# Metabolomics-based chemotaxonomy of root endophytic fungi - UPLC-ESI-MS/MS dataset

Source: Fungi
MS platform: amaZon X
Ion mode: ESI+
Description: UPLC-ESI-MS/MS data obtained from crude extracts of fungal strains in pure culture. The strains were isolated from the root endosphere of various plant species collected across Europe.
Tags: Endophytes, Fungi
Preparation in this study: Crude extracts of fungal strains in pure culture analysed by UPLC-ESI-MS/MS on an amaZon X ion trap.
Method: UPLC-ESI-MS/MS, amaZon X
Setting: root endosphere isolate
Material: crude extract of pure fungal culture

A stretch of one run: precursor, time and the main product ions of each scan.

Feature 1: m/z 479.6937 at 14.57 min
{"mz": [197.063, 239.159, 240.217, 261.282, 265.272, 278.105, 397.230, 421.272, 433.362, 435.206, 439.188, 450.283, 459.242, 460.422, 461.127, 461.378, 462.446, 463.311], "abundance": [100.0, 37.2, 13.2, 15.1, 17.2, 12.4, 12.8, 16.8, 18.0, 27.2, 12.4, 15.3, 19.0, 71.2, 18.5, 21.4, 17.5, 37.4]}

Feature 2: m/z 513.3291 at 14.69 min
{"mz": [255.093, 256.149, 277.140, 283.228, 303.168, 323.223, 325.168, 327.143, 329.054, 369.110, 395.272, 458.109, 494.338, 495.260, 496.007, 496.316, 497.254, 511.335], "abundance": [51.5, 22.4, 9.8, 9.1, 11.6, 47.2, 10.1, 11.6, 13.4, 13.7, 31.0, 11.2, 22.0, 14.9, 15.6, 16.5, 11.0, 100.0]}

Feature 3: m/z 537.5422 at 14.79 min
{"mz": [197.071, 213.072, 255.111, 256.116], "abundance": [15.3, 8.4, 100.0, 12.1]}

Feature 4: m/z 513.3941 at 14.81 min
{"mz": [233.134, 255.054, 256.186, 283.258, 323.262, 327.156, 414.188, 458.107, 468.257, 472.260, 477.284, 493.363, 494.351, 495.341, 496.221, 497.259, 497.479, 511.371], "abundance": [19.7, 28.8, 41.3, 44.8, 38.5, 68.1, 14.8, 39.2, 18.5, 21.0, 18.9, 14.4, 19.8, 57.4, 26.2, 22.5, 16.4, 100.0]}

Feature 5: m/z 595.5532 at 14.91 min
{"mz": [213.014, 255.152, 271.157, 313.173, 314.203, 315.201, 593.417], "abundance": [4.1, 32.7, 20.4, 100.0, 18.0, 6.9, 9.4]}

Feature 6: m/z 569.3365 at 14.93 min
{"mz": [213.129, 255.128, 271.134, 312.304, 313.174, 314.155, 371.180, 567.360], "abundance": [4.1, 27.5, 20.6, 7.0, 100.0, 12.4, 7.4, 5.3]}

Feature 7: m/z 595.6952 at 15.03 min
{"mz": [255.124, 271.105, 313.166, 314.192], "abundance": [28.9, 13.9, 100.0, 17.8]}

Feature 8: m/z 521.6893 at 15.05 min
{"mz": [199.156, 239.079, 240.015, 265.066, 298.351, 461.322, 462.302, 463.280, 481.235, 504.446], "abundance": [4.1, 45.2, 6.8, 5.7, 7.2, 100.0, 32.9, 9.5, 11.4, 4.4]}

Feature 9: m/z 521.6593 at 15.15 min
{"mz": [239.089, 270.254, 276.195, 311.210, 322.084, 351.199, 377.136, 408.295, 419.363, 421.308, 460.272, 461.313, 462.326, 463.265, 477.292, 503.302, 505.259, 512.162], "abundance": [61.4, 8.0, 4.5, 4.3, 4.4, 4.5, 6.5, 6.9, 7.7, 5.7, 5.5, 100.0, 32.2, 9.8, 10.6, 9.8, 19.2, 7.0]}

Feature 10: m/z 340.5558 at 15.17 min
{"mz": [116.132, 123.122, 130.103, 135.085, 144.164, 158.185, 177.178, 186.165, 200.217, 214.243, 227.084, 228.146, 242.214, 256.249, 270.233, 284.277, 298.290, 322.271], "abundance": [68.9, 24.9, 31.1, 34.0, 29.3, 30.3, 29.6, 64.6, 68.5, 25.0, 29.1, 100.0, 61.0, 77.4, 57.6, 41.9, 27.9, 45.8]}

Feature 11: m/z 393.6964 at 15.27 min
{"mz": [171.087, 199.120, 211.126, 251.174, 253.172, 267.195, 268.165, 269.136, 270.150, 309.154, 335.237, 375.300], "abundance": [5.7, 7.3, 7.6, 6.3, 5.3, 24.3, 100.0, 41.0, 5.1, 7.3, 19.4, 5.0]}

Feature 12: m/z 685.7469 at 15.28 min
{"mz": [342.992, 405.160, 447.226, 495.370, 511.242, 515.232, 515.443, 521.216, 599.053, 599.245, 640.251, 641.377, 665.216, 666.419, 679.587, 680.472, 681.339, 683.352], "abundance": [23.6, 17.2, 24.5, 19.3, 16.1, 25.1, 27.8, 15.7, 23.1, 18.0, 43.9, 21.2, 27.5, 29.5, 17.7, 29.7, 25.6, 100.0]}

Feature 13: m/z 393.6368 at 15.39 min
{"mz": [199.100, 211.102, 251.153, 253.184, 267.151, 268.162, 269.165, 291.172, 309.196, 335.230, 336.263, 375.241], "abundance": [7.2, 9.0, 5.9, 4.9, 22.1, 100.0, 37.7, 4.3, 5.0, 10.6, 4.1, 6.8]}

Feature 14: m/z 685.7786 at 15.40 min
{"mz": [311.366, 359.178, 373.303, 387.273, 399.335, 405.990, 446.209, 482.303, 505.397, 571.617, 605.303, 617.429, 626.116, 627.355, 640.275, 664.899, 665.521, 683.515], "abundance": [62.1, 94.7, 23.7, 28.1, 32.9, 34.0, 74.8, 41.7, 28.5, 41.9, 25.7, 21.4, 24.8, 100.0, 24.3, 24.9, 23.4, 93.0]}

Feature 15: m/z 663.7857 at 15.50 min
{"mz": [495.282, 496.294, 551.306, 552.231, 607.326, 608.265], "abundance": [12.8, 5.1, 67.2, 25.3, 100.0, 36.7]}

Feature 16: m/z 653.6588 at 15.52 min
{"mz": [271.109, 313.158, 314.215, 329.176, 371.198, 372.208], "abundance": [6.4, 28.1, 4.8, 19.9, 100.0, 16.7]}

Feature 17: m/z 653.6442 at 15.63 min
{"mz": [255.132, 271.105, 313.186, 314.198, 317.121, 329.152, 371.202, 372.193, 373.259, 411.142, 635.407, 651.491], "abundance": [4.4, 7.0, 27.4, 5.6, 5.3, 16.5, 100.0, 20.1, 9.4, 5.0, 4.9, 15.1]}

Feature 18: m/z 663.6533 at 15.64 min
{"mz": [495.236, 549.251, 551.284, 552.244, 607.285, 608.278, 661.456], "abundance": [10.6, 4.8, 60.3, 28.1, 100.0, 37.5, 12.3]}

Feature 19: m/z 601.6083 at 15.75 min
{"mz": [319.179, 333.066, 349.146, 350.156, 459.309, 471.526, 545.316, 582.355, 583.305, 584.491, 585.351, 599.421], "abundance": [4.1, 4.2, 100.0, 24.3, 7.3, 4.2, 4.4, 4.4, 5.3, 4.1, 4.3, 8.9]}

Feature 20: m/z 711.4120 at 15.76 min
{"mz": [329.161, 371.244, 387.178, 429.254, 430.234, 431.265, 608.235, 608.468, 663.351, 664.374, 665.336, 666.338, 709.489], "abundance": [8.7, 28.8, 16.4, 100.0, 22.9, 4.0, 12.1, 5.3, 6.1, 58.5, 11.5, 4.1, 7.8]}

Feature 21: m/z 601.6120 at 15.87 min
{"mz": [318.229, 319.190, 349.166, 350.197, 459.353, 471.434, 483.557, 545.198, 583.315, 599.367], "abundance": [9.2, 14.6, 100.0, 14.9, 11.7, 4.4, 5.4, 4.5, 4.6, 14.0]}

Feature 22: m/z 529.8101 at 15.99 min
{"mz": [294.178, 315.170, 319.241, 324.303, 349.118, 359.116, 434.242, 435.246, 435.451, 437.164, 443.212, 470.565, 493.374, 494.291, 511.370, 512.408, 513.389, 519.678], "abundance": [5.5, 15.4, 6.9, 5.6, 10.6, 4.8, 5.0, 4.6, 4.9, 6.1, 8.3, 7.4, 46.7, 15.2, 100.0, 38.9, 9.3, 8.1]}

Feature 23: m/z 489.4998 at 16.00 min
{"mz": [137.053, 155.075, 165.157, 167.176, 169.041, 187.142, 191.177, 230.193, 239.120, 257.135, 275.184, 276.180, 293.178, 294.187, 433.359, 471.392, 472.402, 487.260], "abundance": [28.0, 22.3, 22.1, 9.0, 11.0, 8.9, 10.5, 9.9, 26.4, 33.6, 100.0, 15.9, 33.7, 12.5, 11.9, 44.1, 9.7, 14.3]}

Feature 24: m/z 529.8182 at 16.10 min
{"mz": [227.055, 255.300, 256.274, 317.161, 349.175, 435.359, 455.311, 467.111, 471.306, 483.109, 483.406, 485.328, 487.200, 493.348, 510.328, 511.354, 512.373, 513.315], "abundance": [15.4, 19.8, 24.5, 17.8, 46.2, 17.4, 15.3, 15.8, 26.8, 20.5, 16.9, 15.7, 15.6, 36.3, 19.1, 100.0, 35.6, 44.4]}

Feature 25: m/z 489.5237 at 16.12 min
{"mz": [137.104, 165.051, 215.149, 223.042, 229.133, 239.157, 257.130, 275.178, 293.141, 429.289, 433.369, 434.339, 445.145, 471.370, 472.493, 487.317], "abundance": [4.8, 7.4, 4.6, 5.5, 4.8, 7.5, 14.6, 31.0, 14.2, 6.3, 16.9, 7.1, 4.1, 12.1, 4.3, 100.0]}

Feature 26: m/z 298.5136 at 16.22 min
{"mz": [150.022, 183.147, 185.178, 199.178, 225.116, 226.865, 242.116, 252.803, 253.063, 254.150, 254.956, 256.022, 260.116, 264.022, 267.292, 270.335, 280.140, 284.053], "abundance": [30.3, 49.1, 24.9, 31.9, 38.1, 32.4, 75.0, 20.5, 49.5, 22.8, 80.5, 100.0, 31.1, 21.8, 35.0, 50.0, 35.4, 33.3]}

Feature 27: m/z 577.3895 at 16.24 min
{"mz": [237.074, 253.048, 295.166, 296.163, 299.186, 405.110, 475.358, 535.351, 536.302, 537.324, 559.270, 560.379, 561.313, 575.314], "abundance": [12.0, 13.4, 49.5, 6.9, 15.2, 5.6, 4.6, 85.4, 30.2, 4.0, 9.2, 4.8, 4.5, 100.0]}

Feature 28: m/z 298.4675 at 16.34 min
{"mz": [129.014, 165.147, 177.210, 186.147, 187.960, 203.084, 215.209, 238.282, 240.991, 243.228, 253.027, 253.207, 254.997, 268.333, 270.116, 279.153, 280.275, 288.036], "abundance": [16.0, 17.4, 16.9, 35.1, 15.2, 22.3, 16.5, 15.3, 46.3, 17.9, 23.4, 45.4, 27.4, 14.1, 37.9, 100.0, 32.4, 35.8]}

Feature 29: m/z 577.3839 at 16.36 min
{"mz": [237.172, 253.158, 295.170, 296.133, 535.373, 536.367, 559.297, 560.276, 575.371], "abundance": [6.3, 5.0, 27.0, 5.4, 42.4, 12.3, 7.8, 4.3, 100.0]}

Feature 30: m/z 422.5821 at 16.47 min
{"mz": [134.133, 135.122, 148.086, 195.053, 296.273, 322.174, 336.267, 337.241, 338.292, 350.302, 351.274], "abundance": [59.7, 8.0, 13.3, 8.0, 13.4, 9.6, 100.0, 51.9, 9.5, 8.8, 7.0]}

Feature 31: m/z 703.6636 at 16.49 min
{"mz": [263.065, 336.108, 350.157, 404.260, 419.139, 420.151, 503.209, 529.322, 569.310, 570.294, 577.178, 578.258, 628.910, 683.403, 685.422, 687.411, 701.396, 701.618], "abundance": [12.1, 12.2, 12.5, 10.5, 36.4, 13.6, 20.7, 16.2, 57.8, 22.0, 16.2, 10.6, 12.9, 18.2, 10.3, 14.7, 100.0, 10.8]}

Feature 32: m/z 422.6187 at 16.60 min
{"mz": [134.162, 148.138, 195.074, 296.181, 322.240, 336.224, 337.238, 350.237, 351.263, 377.234], "abundance": [24.5, 11.8, 5.0, 5.6, 11.5, 100.0, 41.0, 7.6, 7.1, 4.5]}

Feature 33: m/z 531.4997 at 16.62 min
{"mz": [277.061, 310.249, 335.212, 349.137, 354.681, 359.086, 387.208, 392.397, 403.125, 411.401, 473.317, 485.273, 487.311, 512.418, 513.413, 514.460, 515.296, 520.491], "abundance": [18.0, 21.6, 37.0, 29.2, 16.5, 15.1, 17.7, 18.4, 16.6, 16.1, 21.1, 35.1, 39.1, 15.2, 68.2, 42.3, 100.0, 16.7]}

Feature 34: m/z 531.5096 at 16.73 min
{"mz": [195.077, 282.087, 317.145, 349.111, 362.774, 397.429, 459.179, 473.286, 483.429, 485.174, 486.365, 487.300, 512.247, 513.248, 514.271, 515.280, 516.351, 529.329], "abundance": [8.8, 10.3, 8.5, 54.3, 9.0, 8.3, 11.1, 16.9, 8.9, 14.8, 13.7, 20.9, 9.8, 27.3, 12.9, 37.3, 9.9, 100.0]}

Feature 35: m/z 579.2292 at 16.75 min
{"mz": [239.167, 266.142, 297.189, 331.166, 405.242, 411.333, 435.315, 518.413, 521.248, 535.383, 559.282, 560.337, 561.301, 562.320, 574.299, 575.326, 576.291, 577.384], "abundance": [4.8, 4.9, 29.4, 4.1, 4.6, 7.7, 5.7, 4.0, 4.6, 11.4, 5.3, 6.4, 6.1, 4.6, 4.6, 37.5, 9.5, 100.0]}

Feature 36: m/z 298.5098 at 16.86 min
{"mz": [100.110, 123.074, 165.022, 180.959, 195.085, 203.209, 219.053, 237.084, 239.268, 252.207, 253.897, 254.904, 256.313, 261.053, 274.975, 280.300, 281.075, 281.244], "abundance": [24.8, 23.9, 35.9, 56.1, 17.7, 21.6, 19.7, 15.2, 30.8, 100.0, 62.9, 56.5, 17.7, 46.9, 32.4, 59.1, 52.2, 19.8]}

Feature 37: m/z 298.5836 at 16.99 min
{"mz": [166.991, 176.147, 184.209, 185.055, 186.209, 186.951, 196.084, 200.022, 205.146, 206.959, 240.897, 250.834, 253.120, 255.242, 256.241, 274.927, 279.960, 280.992], "abundance": [24.0, 45.4, 45.7, 25.9, 23.3, 50.3, 27.7, 18.2, 28.1, 20.1, 37.0, 17.0, 100.0, 44.4, 23.9, 20.1, 31.0, 23.6]}

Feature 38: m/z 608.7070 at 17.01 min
{"mz": [283.230, 291.084, 355.005, 381.320, 403.081, 462.246, 463.263, 547.399, 550.835, 551.346, 561.288, 563.140, 563.463, 573.337, 589.389, 590.262, 603.378, 606.329], "abundance": [10.6, 11.6, 100.0, 13.0, 10.6, 13.1, 28.6, 41.2, 9.4, 20.2, 12.6, 9.6, 9.7, 14.1, 15.2, 12.8, 15.9, 31.3]}

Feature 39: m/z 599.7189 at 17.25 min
{"mz": [177.210, 317.193, 318.175, 347.132, 371.171, 415.193, 539.396, 542.076, 544.110, 552.276, 553.231, 555.333, 574.889, 580.436, 581.397, 582.367, 583.328, 584.173], "abundance": [8.0, 100.0, 15.5, 10.5, 13.2, 43.0, 6.1, 6.1, 6.6, 6.8, 9.6, 6.5, 5.9, 39.5, 28.3, 9.7, 17.8, 8.2]}

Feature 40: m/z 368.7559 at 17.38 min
{"mz": [135.132, 198.120, 203.127, 292.992, 324.341, 325.358, 349.248, 362.883], "abundance": [4.5, 4.0, 4.0, 4.3, 100.0, 9.1, 4.5, 5.5]}

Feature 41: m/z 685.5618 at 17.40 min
{"mz": [355.011, 356.026, 358.921, 429.002, 430.020, 431.026, 637.348, 640.286, 641.300, 666.674, 679.465, 680.423, 681.500, 683.484], "abundance": [23.4, 7.1, 5.6, 100.0, 33.6, 25.7, 4.4, 14.1, 8.7, 5.1, 4.4, 4.7, 5.7, 20.7]}

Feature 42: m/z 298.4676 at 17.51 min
{"mz": [122.084, 124.033, 165.053, 174.054, 180.178, 183.897, 199.028, 212.084, 241.041, 252.055, 253.052, 253.804, 258.085, 265.053, 270.139, 276.991, 278.755, 279.209], "abundance": [31.2, 32.4, 57.0, 52.0, 31.3, 35.9, 43.7, 61.4, 43.8, 49.0, 32.6, 32.7, 66.8, 32.3, 100.0, 64.6, 42.4, 87.1]}

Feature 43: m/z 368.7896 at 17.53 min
{"mz": [142.006, 184.903, 187.166, 189.126, 208.085, 233.147, 243.247, 311.031, 324.338, 325.235, 327.162, 344.717, 345.896, 346.983, 351.208, 354.068, 356.349, 356.901], "abundance": [4.5, 5.3, 5.4, 4.4, 6.3, 4.3, 5.6, 12.7, 100.0, 11.9, 4.7, 8.6, 5.7, 10.2, 4.4, 4.7, 5.7, 5.5]}

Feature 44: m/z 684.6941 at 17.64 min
{"mz": [324.955, 354.975, 355.987, 357.010, 358.965, 361.070, 429.024, 430.031, 431.042, 640.331, 666.710], "abundance": [4.1, 19.8, 9.3, 4.6, 7.5, 5.2, 100.0, 31.1, 16.8, 4.8, 9.4]}

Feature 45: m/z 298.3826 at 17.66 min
{"mz": [139.979, 159.140, 183.036, 186.135, 198.958, 211.178, 217.940, 221.022, 241.053, 250.956, 255.815, 268.053, 279.757, 280.211, 280.940, 284.209], "abundance": [25.4, 25.5, 22.4, 36.7, 100.0, 20.5, 20.2, 22.5, 32.7, 31.5, 24.3, 34.4, 34.5, 52.4, 48.4, 22.6]}

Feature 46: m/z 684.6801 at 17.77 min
{"mz": [355.027, 356.048, 429.024, 430.007, 431.020, 666.613, 667.592], "abundance": [27.6, 7.8, 100.0, 39.8, 23.6, 19.6, 7.0]}

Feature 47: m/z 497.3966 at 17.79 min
{"mz": [283.059, 354.175, 419.226, 455.114, 455.691, 455.894, 468.536, 472.652, 475.150, 475.657, 476.221, 478.037, 479.017, 479.245, 480.195, 481.115, 481.417, 485.258], "abundance": [32.4, 31.5, 100.0, 61.8, 29.5, 34.5, 40.8, 50.2, 42.7, 60.4, 40.0, 34.3, 59.0, 36.4, 32.7, 41.5, 30.1, 50.0]}

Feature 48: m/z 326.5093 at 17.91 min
{"mz": [155.178, 184.888, 186.236, 187.236, 264.209, 281.053, 284.306, 284.796, 303.895, 308.322, 308.900, 309.254], "abundance": [5.8, 8.7, 100.0, 7.4, 5.0, 8.8, 6.3, 9.8, 7.3, 7.0, 8.1, 7.2]}

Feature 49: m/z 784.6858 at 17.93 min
{"mz": [333.053, 455.739, 487.167, 511.116, 597.895, 670.210, 719.741, 739.291, 739.477, 743.740, 746.652, 747.472, 763.902, 764.433, 765.115, 767.210, 771.931, 782.738], "abundance": [54.0, 42.8, 46.9, 50.0, 76.4, 41.7, 46.9, 66.3, 54.2, 41.0, 57.3, 43.0, 40.2, 73.4, 100.0, 48.5, 66.7, 58.3]}

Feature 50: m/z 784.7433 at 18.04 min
{"mz": [487.198, 676.250, 684.314, 686.304, 688.837, 735.869, 737.337, 741.543, 742.260, 744.453, 746.734, 748.477, 754.272, 760.617, 762.197, 775.368, 776.116, 776.524], "abundance": [57.5, 63.9, 78.8, 57.2, 77.4, 47.6, 63.2, 49.6, 56.9, 57.6, 70.8, 64.2, 61.1, 49.9, 57.8, 48.6, 100.0, 79.4]}

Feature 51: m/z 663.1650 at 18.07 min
{"mz": [336.132, 449.185, 492.274, 495.250, 496.225, 543.355, 549.258, 551.243, 552.295, 607.319, 608.320, 608.827, 621.447, 645.281, 647.251, 661.327], "abundance": [11.5, 4.8, 4.3, 14.5, 9.9, 10.3, 14.2, 54.5, 20.0, 100.0, 35.1, 4.2, 4.8, 5.6, 7.8, 4.5]}

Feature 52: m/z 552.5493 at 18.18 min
{"mz": [359.866, 361.887, 362.850, 455.239, 472.676, 473.117, 490.044, 491.010, 491.292, 491.832, 492.180, 492.492, 493.031, 493.386, 494.106, 523.179, 523.683, 523.936], "abundance": [9.5, 100.0, 13.1, 14.5, 9.7, 11.9, 8.7, 13.5, 17.0, 21.4, 9.8, 18.2, 8.6, 7.6, 8.6, 13.5, 13.4, 8.4]}

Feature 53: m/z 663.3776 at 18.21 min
{"mz": [336.098, 495.202, 543.369, 544.259, 549.195, 550.257, 551.232, 552.228, 564.220, 564.742, 565.217, 607.282, 608.298, 616.589, 639.285, 640.712, 647.287, 648.374], "abundance": [10.1, 6.8, 29.0, 10.0, 20.0, 6.3, 61.8, 16.6, 4.4, 5.2, 4.8, 100.0, 36.4, 4.0, 4.2, 6.5, 28.7, 12.3]}

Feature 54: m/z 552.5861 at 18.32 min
{"mz": [359.888, 361.895, 362.893, 455.299, 471.656, 472.553, 473.376, 473.749, 475.398, 490.315, 491.046, 491.380, 492.124, 492.936, 494.870, 522.823, 523.312, 523.973], "abundance": [12.6, 100.0, 12.1, 6.0, 12.8, 6.1, 10.2, 5.9, 5.8, 7.4, 12.1, 12.3, 10.0, 8.8, 6.6, 8.0, 12.5, 10.6]}

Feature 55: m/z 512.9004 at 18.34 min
{"mz": [455.235, 471.679, 484.730, 485.168, 485.767, 486.214, 489.803, 490.785, 491.341, 491.708, 492.122, 492.330, 492.716, 494.656, 495.854, 504.337, 504.847, 505.355], "abundance": [63.5, 62.2, 73.0, 56.3, 97.0, 75.8, 60.2, 75.4, 67.2, 90.4, 55.1, 52.1, 48.2, 100.0, 45.2, 68.4, 47.5, 46.9]}

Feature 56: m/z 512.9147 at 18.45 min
{"mz": [455.231, 471.681, 473.191, 484.734, 485.700, 485.996, 486.346, 486.743, 489.712, 490.565, 491.018, 491.589, 492.273, 492.665, 493.174, 494.721, 504.723, 506.615], "abundance": [99.1, 92.2, 60.3, 91.2, 96.4, 57.6, 57.0, 55.2, 100.0, 65.7, 54.3, 98.7, 52.2, 86.4, 58.8, 58.7, 55.2, 69.9]}

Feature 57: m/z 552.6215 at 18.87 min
{"mz": [359.846, 361.885, 362.842, 472.975, 473.482, 474.922, 491.160, 491.371, 491.739, 492.275, 492.811, 493.448, 493.716, 494.369, 495.218, 522.612, 523.015, 523.522], "abundance": [15.6, 100.0, 13.7, 7.6, 8.8, 7.8, 15.6, 7.3, 13.8, 7.4, 13.8, 15.2, 8.2, 12.5, 8.8, 10.6, 8.6, 17.3]}

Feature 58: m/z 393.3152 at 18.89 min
{"mz": [211.130, 215.047, 249.088, 251.136, 267.118, 268.128, 269.124, 269.232, 295.199, 309.162, 323.182, 335.204, 374.188, 374.819, 375.029, 375.325, 376.259, 377.296], "abundance": [14.9, 12.3, 11.0, 20.8, 31.4, 100.0, 35.4, 10.0, 10.0, 13.0, 16.0, 32.9, 14.9, 15.4, 10.7, 13.5, 32.6, 13.7]}

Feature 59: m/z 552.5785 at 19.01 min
{"mz": [359.855, 361.866, 362.909, 473.409, 474.015, 475.153, 490.202, 490.982, 491.394, 491.681, 492.182, 492.500, 492.811, 493.228, 494.097, 523.589, 523.812, 550.731], "abundance": [15.9, 100.0, 12.0, 15.9, 10.2, 9.8, 9.7, 13.7, 16.4, 10.3, 11.4, 11.2, 9.5, 16.3, 8.6, 14.4, 9.7, 10.9]}

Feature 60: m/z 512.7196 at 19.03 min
{"mz": [471.712, 472.987, 473.654, 485.190, 485.656, 486.350, 490.528, 490.936, 491.555, 492.524, 492.936, 493.214, 494.181, 494.756, 501.726, 503.967, 505.151, 509.034], "abundance": [53.6, 65.7, 50.8, 100.0, 48.6, 54.8, 44.5, 73.6, 73.8, 44.7, 44.7, 46.3, 74.6, 65.0, 56.1, 52.8, 50.2, 56.6]}
